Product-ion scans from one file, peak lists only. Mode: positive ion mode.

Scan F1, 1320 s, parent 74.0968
46.0651; 100 | 56.9348; 43 | 46.9870; 31 | 74.0961; 18 | 42.0336; 17 | 56.0493; 10 | 49.9865; 9 | 44.0494; 8
46.1418; 7

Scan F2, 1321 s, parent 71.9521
71.9519; 100 | 44.0502; 69 | 56.0493; 18 | 57.0578; 16 | 42.0339; 14 | 55.0537; 13 | 55.9571; 7 | 55.9337; 5
54.0329; 5 | 56.0953; 3

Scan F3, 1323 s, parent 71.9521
44.0502; 100 | 71.9523; 40 | 42.0349; 29 | 55.9574; 17 | 57.0570; 12 | 55.9347; 7

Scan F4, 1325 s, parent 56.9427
56.9425; 100 | 54.0362; 5 | 41.0266; 3 | 42.0329; 2

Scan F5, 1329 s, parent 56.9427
56.9426; 100 | 54.0335; 5

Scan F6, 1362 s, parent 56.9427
56.9428; 100 | 42.0341; 5

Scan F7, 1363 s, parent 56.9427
55.9348; 100 | 56.9422; 26 | 56.9650; 15 | 56.0496; 10 | 57.0533; 1

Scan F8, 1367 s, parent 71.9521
71.9512; 100 | 44.0502; 59 | 57.0572; 14 | 42.0335; 14 | 55.9572; 13 | 55.0539; 6 | 56.0494; 5 | 44.9916; 5
53.0373; 3

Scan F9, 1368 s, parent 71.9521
44.0500; 100 | 71.9519; 75 | 55.9347; 13 | 55.0538; 13 | 57.0566; 12

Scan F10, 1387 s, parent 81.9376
41.0394; 100 | 41.0643; 8

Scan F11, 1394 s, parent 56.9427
55.9348; 100 | 56.9429; 17 | 56.0498; 11 | 56.9649; 7 | 57.0530; 2

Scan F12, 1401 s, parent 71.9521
71.9518; 100 | 44.0501; 87 | 42.0346; 9 | 57.0577; 8 | 55.9341; 8 | 55.9559; 7 | 56.0496; 7 | 55.0534; 5

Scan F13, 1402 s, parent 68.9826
41.0387; 100 | 42.0445; 54 | 52.9403; 42

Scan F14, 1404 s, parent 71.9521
71.9519; 100 | 44.0507; 59 | 55.9575; 14 | 57.0580; 13 | 55.0536; 12 | 56.0487; 8 | 42.0332; 5 | 43.0543; 5
55.9337; 5 | 53.9381; 3 | 60.8677; 3

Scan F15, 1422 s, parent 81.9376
41.0387; 100 | 40.9882; 58 | 55.0547; 47

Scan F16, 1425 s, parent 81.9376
53.0382; 100 | 81.9375; 61 | 42.0435; 46 | 46.9827; 13 | 53.9393; 10

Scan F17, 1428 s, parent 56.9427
55.9347; 100 | 56.9420; 31 | 56.9654; 12 | 56.0500; 6 | 57.0529; 2

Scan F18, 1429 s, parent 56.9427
56.9423; 100 | 42.0340; 12 | 41.0383; 4

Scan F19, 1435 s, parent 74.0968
46.0653; 100 | 74.0970; 19 | 49.9870; 16 | 44.0508; 15 | 42.0335; 11 | 41.9587; 7 | 56.9346; 6

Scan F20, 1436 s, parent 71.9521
71.9522; 100 | 44.0500; 38 | 55.9350; 27 | 55.9563; 18 | 43.0181; 10 | 57.0580; 7 | 55.0532; 6 | 42.0336; 5
57.2102; 2 | 40.1986; 2

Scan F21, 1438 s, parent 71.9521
71.9520; 100 | 44.0499; 74 | 57.0576; 27 | 55.9340; 16 | 53.0394; 12 | 56.0486; 10 | 55.9561; 6 | 55.0554; 6
57.3471; 5 | 43.0534; 5 | 42.0345; 5

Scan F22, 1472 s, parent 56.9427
55.9347; 100 | 56.9425; 28 | 56.9644; 11 | 56.0504; 8 | 57.0517; 1

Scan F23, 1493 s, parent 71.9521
71.9518; 100 | 44.0502; 70 | 55.9575; 35 | 42.0343; 16 | 57.0566; 11 | 55.9334; 7 | 44.0128; 6 | 55.0533; 5

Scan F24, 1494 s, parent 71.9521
71.9518; 100 | 44.0504; 76 | 42.0342; 26 | 56.0502; 15 | 55.0546; 14 | 55.9576; 13 | 57.0570; 12 | 43.0179; 6
55.9339; 5 | 43.9522; 3

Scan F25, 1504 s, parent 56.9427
55.9348; 100 | 56.9423; 33 | 56.0496; 15 | 56.9653; 12

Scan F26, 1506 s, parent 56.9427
56.9422; 100 | 42.0342; 6

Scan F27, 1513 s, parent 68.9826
65.9653; 100 | 42.0345; 63 | 41.2748; 13 | 41.0398; 8

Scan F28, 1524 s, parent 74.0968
56.9345; 100 | 46.0653; 99 | 74.0956; 38 | 44.0504; 25 | 45.0342; 19 | 46.0299; 13 | 56.0466; 9 | 46.2161; 6
46.9865; 5 | 49.9864; 5

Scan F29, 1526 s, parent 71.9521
71.9516; 100 | 44.0500; 81 | 55.9346; 25 | 57.0584; 22 | 55.9562; 13 | 42.0341; 11 | 55.0540; 9 | 56.0505; 9
43.9525; 9

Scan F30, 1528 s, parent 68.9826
42.0328; 100 | 62.4829; 93 | 65.9657; 52 | 54.4945; 51 | 41.0030; 39 | 41.0377; 12 | 42.3309; 10

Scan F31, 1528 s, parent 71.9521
71.9523; 100 | 44.0500; 67 | 57.0579; 25 | 55.9554; 10 | 55.0559; 8 | 55.9345; 7 | 53.0386; 3

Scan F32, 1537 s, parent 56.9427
56.9423; 100 | 41.0384; 4 | 41.0273; 3

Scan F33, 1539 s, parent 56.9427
55.9348; 100 | 56.9425; 32 | 56.0496; 15 | 56.9645; 8 | 55.9630; 1

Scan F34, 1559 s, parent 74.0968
46.0661; 100 | 42.0337; 21 | 59.0370; 18 | 56.9347; 15 | 74.0959; 9 | 49.9889; 7 | 41.0269; 6

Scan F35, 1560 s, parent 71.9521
71.9523; 100 | 44.0503; 84 | 55.9351; 24 | 55.9578; 23 | 56.0490; 17 | 53.0381; 7 | 44.3456; 4 | 44.1313; 4
57.0561; 4

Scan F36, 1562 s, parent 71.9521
71.9521; 100 | 44.0499; 83 | 55.9346; 20 | 57.0590; 17 | 56.0492; 11 | 42.0345; 9 | 55.0549; 8 | 55.9576; 6

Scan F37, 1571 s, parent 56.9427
56.9421; 100 | 42.0355; 6

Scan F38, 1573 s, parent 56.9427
56.9423; 100 | 42.0348; 6

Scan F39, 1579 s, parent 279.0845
261.0756; 100 | 279.0839; 83 | 206.9704; 23 | 189.0012; 22 | 217.0840; 19 | 121.9761; 18 | 191.0134; 15 | 242.9344; 15
174.9888; 14 | 135.0811; 13 | 145.9790; 12 | 173.9792; 12 | 225.9896; 11 | 190.9749; 11 | 146.9882; 10 | 97.9656; 10
131.0648; 9 | 234.0334; 9

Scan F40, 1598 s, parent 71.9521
71.9522; 100 | 44.0498; 61 | 57.0580; 32 | 56.0498; 20 | 55.9557; 9 | 56.9664; 9 | 55.0536; 8 | 55.9338; 7
43.9531; 4 | 44.0132; 4

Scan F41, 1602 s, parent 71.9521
71.9519; 100 | 44.0502; 72 | 55.0554; 26 | 55.9343; 22 | 56.0498; 12 | 53.0396; 10 | 57.0577; 8 | 55.9576; 7

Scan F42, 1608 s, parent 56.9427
56.9425; 100 | 41.0268; 4

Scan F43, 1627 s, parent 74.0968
46.0652; 100 | 44.0494; 24 | 56.9346; 20 | 46.5085; 16 | 42.0339; 13 | 74.0969; 13 | 41.9586; 5

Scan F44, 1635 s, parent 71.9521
71.9519; 100 | 44.0502; 62 | 55.9576; 24 | 55.9348; 22 | 42.0346; 12 | 57.0565; 10 | 70.0633; 4 | 55.0536; 4
56.0506; 3

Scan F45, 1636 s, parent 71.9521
44.0499; 100 | 71.9518; 100 | 57.0582; 37 | 55.0543; 16 | 55.9341; 16 | 43.9523; 13 | 50.9763; 4

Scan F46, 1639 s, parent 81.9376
54.0341; 100 | 67.0404; 71

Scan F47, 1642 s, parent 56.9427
56.9422; 100 | 41.0270; 3 | 43.0169; 1

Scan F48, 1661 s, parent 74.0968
74.0963; 100 | 46.0653; 86 | 44.0503; 85 | 56.9359; 58 | 45.0576; 21 | 41.9588; 18

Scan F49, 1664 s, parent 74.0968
46.0657; 100 | 56.9350; 32 | 74.0968; 26 | 44.0494; 14 | 42.0329; 14 | 46.0304; 4

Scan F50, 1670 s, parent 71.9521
71.9523; 100 | 44.0502; 55 | 56.0490; 20 | 55.9346; 18 | 57.0575; 13 | 55.0534; 12 | 55.9571; 11 | 42.0344; 9
43.0185; 4

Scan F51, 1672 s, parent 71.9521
71.9520; 100 | 44.0505; 79 | 42.0344; 20 | 57.0577; 13 | 55.9339; 11 | 55.9580; 10 | 56.0486; 8 | 53.0380; 5
43.0540; 4

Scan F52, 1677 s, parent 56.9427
55.9346; 100 | 56.9420; 20 | 56.0497; 11 | 56.9651; 7 | 57.0514; 1

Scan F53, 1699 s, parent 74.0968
46.0659; 100 | 56.9352; 41 | 74.0947; 16 | 41.9589; 15 | 45.0586; 10 | 44.0501; 8 | 42.0337; 8 | 44.0392; 4

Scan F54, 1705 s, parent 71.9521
71.9515; 100 | 44.0501; 52 | 55.9563; 13 | 55.0542; 13 | 55.9348; 12 | 57.0567; 9 | 43.0535; 3

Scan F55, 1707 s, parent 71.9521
71.9519; 100 | 44.0502; 68 | 42.0340; 11 | 55.9345; 10 | 56.0493; 6

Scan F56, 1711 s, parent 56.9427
56.9424; 100 | 41.0265; 2

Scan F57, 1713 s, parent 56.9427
55.9347; 100 | 56.9426; 40 | 56.0499; 17 | 56.9650; 4 | 57.0533; 4

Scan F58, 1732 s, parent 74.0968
46.0655; 100 | 56.9349; 23 | 44.0497; 18 | 74.0947; 18 | 42.0342; 14 | 57.9341; 11 | 49.9869; 6

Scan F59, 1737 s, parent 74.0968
46.0661; 100 | 44.0497; 93 | 56.9347; 62 | 74.0968; 48 | 42.0337; 26 | 72.5264; 7 | 42.7779; 5

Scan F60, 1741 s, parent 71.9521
71.9521; 100 | 44.0500; 52 | 55.9350; 24 | 42.0344; 11 | 57.0560; 8 | 56.0488; 7 | 55.0535; 6 | 55.9557; 5

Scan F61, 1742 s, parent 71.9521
44.0501; 100 | 71.9520; 88 | 55.0550; 28 | 55.9578; 17 | 57.0566; 13 | 56.0500; 12 | 56.9641; 6 | 43.9513; 6
55.9333; 5 | 45.0618; 5

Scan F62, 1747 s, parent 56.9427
55.9346; 100 | 56.9424; 27 | 56.0500; 12 | 56.9647; 10 | 55.9757; 1 | 57.0525; 1

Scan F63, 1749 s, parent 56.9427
56.9426; 100 | 54.9380; 3 | 55.0118; 2 | 41.0382; 2

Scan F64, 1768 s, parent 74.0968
46.0657; 100 | 56.9347; 28 | 44.0501; 21 | 74.0971; 18 | 46.5073; 14 | 41.9584; 8 | 57.9340; 7 | 40.9872; 5

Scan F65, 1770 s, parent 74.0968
46.0660; 100 | 74.0966; 63 | 56.9353; 52 | 45.0589; 34 | 46.9969; 16 | 45.0327; 10 | 44.0476; 8 | 49.9865; 7
45.0825; 4

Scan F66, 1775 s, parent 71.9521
44.0501; 100 | 71.9518; 88 | 57.0581; 21 | 55.9349; 21 | 55.9563; 14 | 55.0543; 12 | 43.0542; 10 | 56.0506; 4

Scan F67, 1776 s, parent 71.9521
71.9517; 100 | 44.0503; 38 | 55.9350; 16 | 42.0347; 15 | 55.0547; 14 | 55.9574; 13 | 57.0578; 8 | 56.0508; 8
53.9391; 5

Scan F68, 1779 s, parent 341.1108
323.1013; 100 | 279.1084; 34 | 341.1113; 24 | 324.0990; 11 | 239.0321; 8 | 139.0728; 5 | 276.8336; 5 | 169.0456; 4

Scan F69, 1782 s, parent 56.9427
55.9349; 100 | 56.9426; 46 | 56.0503; 17 | 56.9651; 14 | 57.0529; 1 | 56.0869; 1

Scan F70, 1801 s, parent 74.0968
46.0652; 100 | 56.9346; 22 | 44.0497; 21 | 46.0278; 20 | 55.9340; 12 | 41.9586; 9 | 45.0579; 7 | 74.0955; 7
57.9315; 6 | 41.0273; 5

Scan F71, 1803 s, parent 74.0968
56.9355; 100 | 44.0499; 73 | 74.0949; 52 | 46.0661; 43 | 49.9871; 30 | 59.0374; 18 | 51.9388; 9 | 57.0341; 8

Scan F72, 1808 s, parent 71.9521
71.9520; 100 | 44.0503; 59 | 55.9577; 24 | 57.0571; 23 | 55.9349; 17 | 56.0493; 4 | 43.9543; 4

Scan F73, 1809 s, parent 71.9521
71.9518; 100 | 44.0501; 84 | 42.0343; 20 | 55.9577; 14 | 55.9346; 8 | 56.0125; 4

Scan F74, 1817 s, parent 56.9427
56.9422; 100 | 42.0336; 2

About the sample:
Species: Homo sapiens
Mass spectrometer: 6545 Q-TOF LC/MS
Dose: 20 uL injection
Study: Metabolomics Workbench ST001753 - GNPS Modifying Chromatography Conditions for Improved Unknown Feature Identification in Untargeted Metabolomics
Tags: GNPS
MassIVE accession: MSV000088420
